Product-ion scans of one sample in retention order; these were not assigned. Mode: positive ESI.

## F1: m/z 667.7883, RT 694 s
mz[380.245]=1.6 | mz[389.251]=1.6 | mz[409.268]=1.9 | mz[438.290]=1.9 | mz[438.790]=1.4 | mz[447.293]=2.0 | mz[467.307]=1.8 | mz[496.333]=1.7 | mz[505.334]=1.5 | mz[563.378]=1.3 | mz[621.418]=1.8 | mz[648.103]=2.0 | mz[648.442]=1.7 | mz[667.788]=100.0

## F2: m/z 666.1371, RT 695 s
mz[351.225]=42.5 | mz[380.246]=55.6 | mz[389.252]=74.0 | mz[409.266]=94.6 | mz[438.288]=100.0 | mz[438.792]=40.5 | mz[447.292]=83.9 | mz[467.310]=83.2 | mz[467.812]=61.0 | mz[496.330]=64.1 | mz[505.333]=66.5 | mz[554.367]=39.3 | mz[563.378]=79.4 | mz[621.419]=86.2

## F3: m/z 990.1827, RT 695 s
mz[186.126]=1.7 | mz[447.294]=2.4 | mz[505.335]=2.3 | mz[563.375]=1.7 | mz[621.422]=2.3 | mz[679.460]=2.9 | mz[737.500]=2.2 | mz[795.540]=2.4 | mz[853.593]=2.6 | mz[911.625]=1.7 | mz[960.669]=1.9 | mz[961.159]=1.8 | mz[988.668]=6.5 | mz[990.186]=100.0

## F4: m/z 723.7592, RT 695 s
mz[648.431]=4.6 | mz[667.451]=73.1 | mz[667.786]=100.0 | mz[668.121]=53.2 | mz[668.458]=26.3 | mz[668.798]=10.8 | mz[669.118]=3.7 | mz[669.452]=3.9

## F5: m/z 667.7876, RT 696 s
mz[380.246]=1.5 | mz[389.248]=1.5 | mz[409.267]=1.6 | mz[438.286]=1.9 | mz[438.788]=1.1 | mz[447.294]=2.0 | mz[467.308]=1.5 | mz[496.331]=1.4 | mz[496.834]=1.0 | mz[505.335]=1.5 | mz[525.350]=1.0 | mz[563.375]=1.4 | mz[621.417]=1.4 | mz[667.788]=100.0

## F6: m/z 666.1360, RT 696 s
mz[380.244]=47.6 | mz[389.251]=69.6 | mz[409.266]=100.0 | mz[438.289]=86.6 | mz[438.788]=48.4 | mz[447.292]=90.8 | mz[467.307]=86.9 | mz[496.329]=77.3 | mz[496.829]=61.8 | mz[505.334]=89.4 | mz[525.351]=50.6 | mz[554.370]=42.3 | mz[563.376]=77.3 | mz[621.417]=87.7

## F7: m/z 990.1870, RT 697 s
mz[99.082]=2.1 | mz[175.137]=2.1 | mz[447.294]=2.3 | mz[505.335]=2.0 | mz[563.375]=1.4 | mz[621.419]=2.4 | mz[679.455]=2.4 | mz[737.505]=1.9 | mz[795.547]=2.7 | mz[853.581]=2.4 | mz[911.632]=1.5 | mz[987.712]=2.7 | mz[988.661]=3.0 | mz[990.186]=100.0

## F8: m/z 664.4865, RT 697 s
mz[117.091]=36.1 | mz[380.245]=61.0 | mz[389.251]=68.4 | mz[409.267]=96.9 | mz[438.287]=93.6 | mz[447.294]=100.0 | mz[467.309]=93.3 | mz[467.810]=38.5 | mz[496.330]=62.9 | mz[496.832]=39.2 | mz[505.333]=69.7 | mz[525.350]=46.3 | mz[563.376]=55.6 | mz[621.418]=65.1

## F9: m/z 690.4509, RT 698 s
mz[448.300]=1.4 | mz[505.337]=1.4 | mz[648.108]=1.4 | mz[667.117]=2.1 | mz[667.369]=1.5 | mz[667.454]=73.8 | mz[667.680]=1.8 | mz[667.787]=100.0 | mz[667.867]=2.3 | mz[668.121]=66.7 | mz[668.457]=33.1 | mz[668.794]=8.8 | mz[669.123]=4.4

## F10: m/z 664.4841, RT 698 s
mz[351.225]=44.4 | mz[380.246]=69.6 | mz[389.252]=72.6 | mz[409.266]=94.2 | mz[438.288]=100.0 | mz[438.788]=44.7 | mz[447.293]=90.5 | mz[467.307]=85.1 | mz[467.811]=55.4 | mz[496.331]=72.9 | mz[505.335]=73.2 | mz[525.349]=54.1 | mz[563.377]=68.1 | mz[621.419]=85.8

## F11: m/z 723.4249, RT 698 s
mz[135.002]=1.0 | mz[667.115]=1.7 | mz[667.455]=81.9 | mz[667.788]=100.0 | mz[668.012]=1.8 | mz[668.124]=57.3 | mz[668.270]=1.3 | mz[668.456]=26.3 | mz[668.691]=1.2 | mz[668.790]=7.5 | mz[669.128]=3.3 | mz[669.444]=1.4

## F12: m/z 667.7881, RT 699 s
mz[380.246]=1.2 | mz[389.252]=1.2 | mz[409.267]=1.5 | mz[438.288]=1.7 | mz[438.789]=0.8 | mz[447.292]=1.7 | mz[467.309]=1.4 | mz[467.810]=0.8 | mz[496.330]=1.3 | mz[505.336]=1.3 | mz[525.350]=0.9 | mz[563.376]=1.2 | mz[621.418]=1.4 | mz[667.788]=100.0

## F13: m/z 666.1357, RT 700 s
mz[380.247]=76.5 | mz[389.250]=59.2 | mz[409.267]=92.8 | mz[409.770]=39.4 | mz[438.289]=97.3 | mz[438.792]=47.8 | mz[447.293]=100.0 | mz[467.308]=87.7 | mz[467.810]=52.6 | mz[496.329]=67.5 | mz[505.335]=82.1 | mz[525.349]=59.8 | mz[563.377]=73.7 | mz[621.418]=79.9

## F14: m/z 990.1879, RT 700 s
mz[117.092]=1.9 | mz[157.121]=1.3 | mz[389.253]=1.3 | mz[447.292]=1.3 | mz[505.339]=2.4 | mz[563.376]=2.1 | mz[621.415]=2.3 | mz[679.459]=3.1 | mz[737.501]=2.4 | mz[795.548]=2.1 | mz[853.585]=2.1 | mz[987.709]=1.6 | mz[988.672]=2.0 | mz[990.186]=100.0

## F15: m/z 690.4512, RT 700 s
mz[132.986]=1.1 | mz[190.900]=1.2 | mz[667.364]=1.5 | mz[667.454]=86.4 | mz[667.600]=1.3 | mz[667.788]=100.0 | mz[668.017]=1.1 | mz[668.122]=70.9 | mz[668.457]=34.6 | mz[668.791]=12.4 | mz[669.131]=3.4 | mz[687.137]=1.4 | mz[687.477]=2.1

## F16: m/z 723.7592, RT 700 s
mz[667.026]=1.3 | mz[667.092]=1.6 | mz[667.453]=91.7 | mz[667.593]=1.0 | mz[667.655]=1.6 | mz[667.701]=2.1 | mz[667.788]=100.0 | mz[667.937]=1.2 | mz[668.124]=64.5 | mz[668.335]=1.1 | mz[668.458]=25.8 | mz[668.794]=10.4 | mz[669.118]=3.6

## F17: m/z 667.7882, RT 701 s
mz[380.246]=1.1 | mz[389.251]=1.2 | mz[409.267]=1.5 | mz[438.287]=1.4 | mz[438.790]=0.8 | mz[447.293]=1.4 | mz[467.310]=1.5 | mz[467.810]=0.8 | mz[496.330]=1.3 | mz[505.335]=1.2 | mz[525.352]=0.9 | mz[563.377]=1.1 | mz[621.418]=1.2 | mz[667.788]=100.0

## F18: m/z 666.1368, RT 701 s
mz[186.124]=45.8 | mz[380.246]=64.6 | mz[389.250]=75.5 | mz[409.267]=99.0 | mz[409.767]=50.0 | mz[438.287]=95.4 | mz[438.789]=54.0 | mz[447.294]=100.0 | mz[467.309]=97.6 | mz[496.330]=81.8 | mz[505.335]=97.7 | mz[525.351]=53.5 | mz[563.376]=80.9 | mz[621.418]=85.2

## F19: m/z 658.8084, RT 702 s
mz[351.226]=36.6 | mz[371.242]=34.6 | mz[380.245]=81.0 | mz[389.250]=56.5 | mz[409.267]=100.0 | mz[409.769]=37.7 | mz[438.287]=88.9 | mz[438.790]=47.5 | mz[447.292]=74.3 | mz[467.310]=81.2 | mz[467.812]=38.9 | mz[496.329]=66.1 | mz[505.333]=42.6 | mz[525.351]=42.8

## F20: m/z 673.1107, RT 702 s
mz[174.072]=27.6 | mz[249.042]=22.3 | mz[539.265]=19.5 | mz[563.377]=20.3 | mz[621.413]=22.9 | mz[667.799]=22.9 | mz[668.127]=36.0 | mz[668.467]=28.9 | mz[668.798]=33.0 | mz[669.123]=58.3 | mz[669.457]=100.0 | mz[669.793]=62.3 | mz[670.135]=25.9 | mz[673.107]=93.3

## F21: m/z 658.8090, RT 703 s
mz[117.092]=44.7 | mz[351.224]=37.4 | mz[380.245]=70.2 | mz[389.251]=60.5 | mz[409.266]=100.0 | mz[409.768]=39.6 | mz[438.287]=89.7 | mz[438.788]=39.9 | mz[447.292]=67.6 | mz[467.308]=93.9 | mz[467.811]=45.0 | mz[496.329]=67.7 | mz[496.831]=34.7 | mz[505.336]=44.1

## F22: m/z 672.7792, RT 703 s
mz[249.064]=4.2 | mz[447.296]=5.5 | mz[505.334]=4.0 | mz[621.407]=6.3 | mz[667.451]=4.0 | mz[667.791]=5.7 | mz[668.115]=8.5 | mz[668.463]=12.5 | mz[668.788]=31.5 | mz[669.127]=100.0 | mz[669.461]=56.5 | mz[669.793]=21.7 | mz[670.127]=4.6 | mz[672.774]=15.1

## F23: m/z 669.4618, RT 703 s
mz[667.454]=89.7 | mz[667.788]=100.0

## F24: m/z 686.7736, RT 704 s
mz[273.185]=1.1 | mz[667.454]=100.0 | mz[667.546]=1.9 | mz[667.700]=1.3 | mz[667.789]=92.1 | mz[668.122]=56.4 | mz[668.457]=22.3 | mz[668.560]=1.0 | mz[668.790]=8.5 | mz[669.137]=1.8 | mz[679.460]=1.0

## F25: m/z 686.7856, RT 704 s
mz[409.266]=1.7 | mz[438.290]=1.3 | mz[496.326]=1.5 | mz[667.332]=1.0 | mz[667.453]=90.2 | mz[667.789]=100.0 | mz[667.917]=1.2 | mz[668.123]=51.5 | mz[668.455]=22.4 | mz[668.790]=8.0 | mz[669.128]=1.4

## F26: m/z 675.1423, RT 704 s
mz[307.085]=13.1 | mz[447.297]=19.3 | mz[505.338]=20.4 | mz[563.369]=25.1 | mz[621.423]=22.0 | mz[672.775]=78.7 | mz[673.115]=100.0 | mz[673.448]=82.6

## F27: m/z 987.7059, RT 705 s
mz[117.091]=54.0 | mz[175.133]=47.6 | mz[215.145]=42.4 | mz[389.253]=63.4 | mz[447.295]=79.1 | mz[505.342]=58.1 | mz[563.374]=67.2 | mz[621.419]=83.8 | mz[679.466]=61.1 | mz[680.460]=38.9 | mz[737.497]=83.2 | mz[795.544]=100.0 | mz[853.578]=58.5 | mz[911.624]=50.2

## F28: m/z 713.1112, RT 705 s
mz[667.453]=96.7 | mz[667.698]=4.1 | mz[667.787]=100.0 | mz[668.124]=84.9 | mz[668.455]=34.9 | mz[668.793]=17.3 | mz[669.132]=5.2 | mz[687.127]=3.5 | mz[687.471]=7.2 | mz[710.818]=4.3 | mz[711.425]=7.5

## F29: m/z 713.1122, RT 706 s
mz[667.452]=96.6 | mz[667.789]=100.0 | mz[667.999]=4.2 | mz[668.122]=76.4 | mz[668.455]=17.9 | mz[668.800]=6.1 | mz[686.791]=4.8 | mz[687.129]=6.3 | mz[687.460]=5.5 | mz[687.804]=4.2 | mz[711.146]=7.4 | mz[711.435]=3.5

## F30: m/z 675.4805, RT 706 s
mz[108.088]=20.2 | mz[157.103]=15.7 | mz[365.101]=14.9 | mz[380.247]=16.5 | mz[389.248]=24.1 | mz[438.285]=16.1 | mz[505.332]=27.4 | mz[554.361]=19.6 | mz[563.381]=19.0 | mz[621.423]=19.8 | mz[672.779]=64.5 | mz[673.112]=90.4 | mz[673.445]=100.0 | mz[673.784]=37.1

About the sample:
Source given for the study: food metagenome
Mass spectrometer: maXis
Run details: extract: ethanol-water (19:1); food category: food_source_complex; method: C18 reverse phase UHPLC, ESI positive, Bruker maXis impact HD; material: Vegetable_chips_NFS; setting: solid material, frozen
Title: GFOP - Food - Beverage - Data set 1
MassIVE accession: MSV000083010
